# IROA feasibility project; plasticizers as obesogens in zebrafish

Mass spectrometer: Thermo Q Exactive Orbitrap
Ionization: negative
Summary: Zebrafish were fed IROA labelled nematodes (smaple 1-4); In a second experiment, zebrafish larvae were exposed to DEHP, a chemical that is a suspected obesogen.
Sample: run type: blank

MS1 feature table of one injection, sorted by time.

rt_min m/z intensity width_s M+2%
2.61 91.995 1.2e4 2 -
2.62 100.988 7.3e4 3 -
2.62 89.024 2.9e4 15 -
2.62 144.945 2.0e4 1 -
2.63 334.877 1.5e4 2 -
2.63 180.999 1.8e4 2 -
2.63 148.944 1.7e4 2 -
2.63 314.907 1.4e4 3 -
2.63 113.035 1.4e4 3 -
2.64 299.859 1.6e4 2 -
2.64 127.999 1.3e4 2 -
2.64 117.115 1.3e4 1 -
2.64 231.956 1.3e4 8 -
2.65 446.901 2.1e4 1 -
2.66 344.880 1.8e4 3 -
2.66 80.974 3.4e4 79 -
2.66 219.949 1.7e4 2 -
2.66 318.828 1.6e4 2 -
2.66 126.944 1.3e4 2 -
2.67 229.963 2.1e4 2 -
2.67 308.914 2.0e4 3 -
2.67 229.916 1.2e4 9 -
2.67 180.900 1.3e4 10 -
2.67 310.917 1.1e4 2 -
2.68 100.988 6.3e4 3 -
2.69 89.077 7.2e4 2 -
2.69 290.933 2.1e4 3 -
2.69 252.907 1.3e4 3 -
2.70 118.992 2.0e4 12 -
2.70 100.988 7.5e4 2 -
2.70 118.966 1.3e4 3 -
2.71 144.975 2.9e4 10 -
2.71 340.937 2.5e4 2 -
2.71 208.937 1.2e4 7 -
2.72 119.947 1.4e4 2 -
2.72 198.894 2.7e4 5 -
2.72 299.859 1.4e4 3 -
2.72 114.984 1.3e4 8 -
2.73 230.975 1.8e4 1 -
2.73 316.947 1.6e4 5 -
2.73 524.863 1.4e4 3 -
2.73 238.877 2.8e4 4 -
2.73 103.999 1.6e4 8 -
2.74 269.855 1.5e4 1 -
2.74 117.019 1.2e4 9 -
2.74 310.917 1.5e4 5 -
2.74 146.966 1.0e4 8 -
2.74 128.010 1.4e4 2 -
2.75 112.989 2.0e4 1 -
2.75 227.900 1.6e4 2 -
2.75 144.991 1.4e4 6 -
2.76 198.917 8.9e3 16 -
2.76 229.963 1.9e4 4 -
2.77 116.949 1.3e4 7 -
2.78 180.999 2.1e4 1 -
2.78 231.956 1.5e4 3 -
2.78 157.979 2.0e4 2 -
2.78 116.850 1.6e4 5 -
2.78 128.959 1.6e4 2 -
2.78 206.972 8.6e3 4 -
2.79 238.913 1.5e4 2 -
2.80 100.988 8.5e4 7 -
2.80 196.941 1.6e4 3 -
2.80 244.925 1.4e4 3 -
2.81 113.035 1.3e4 1 -
2.82 115.015 2.0e4 2 -
2.83 198.894 2.1e4 3 -
2.83 440.884 1.9e4 2 -
2.83 208.937 1.1e4 2 -
2.83 316.947 1.3e4 2 -
2.83 229.963 2.6e4 1 -
2.84 524.863 1.7e4 1 -
2.84 118.966 1.4e4 3 -
2.85 310.931 2.3e4 7 -
2.85 211.981 2.2e4 1 -
2.85 88.902 7.8e4 2 -
2.85 93.008 4.1e4 243 -
2.85 117.114 1.8e4 1 -
2.86 229.915 1.3e4 3 -
2.86 208.937 1.2e4 4 -
2.87 100.988 7.6e4 3 -
2.87 212.966 1.7e4 2 -
2.87 310.917 1.4e4 5 -
2.87 91.995 1.3e4 3 -
2.87 91.026 1.3e4 23 -
2.88 150.983 1.3e4 2 -
2.88 92.025 1.3e4 6 -
2.88 254.884 1.3e4 5 -
2.88 140.980 1.3e4 4 -
2.89 231.978 2.2e4 4 -
2.91 199.937 1.6e4 1 -
2.91 116.035 1.4e4 9 -
2.92 202.950 1.0e4 7 -
2.92 89.077 6.4e4 1 -
2.93 92.025 1.1e4 8 -
2.93 198.894 2.5e4 4 -
2.93 258.971 1.7e4 2 -
2.94 299.859 1.8e4 1 -
2.94 242.906 1.6e4 1 -
2.95 78.958 2.6e4 5 -
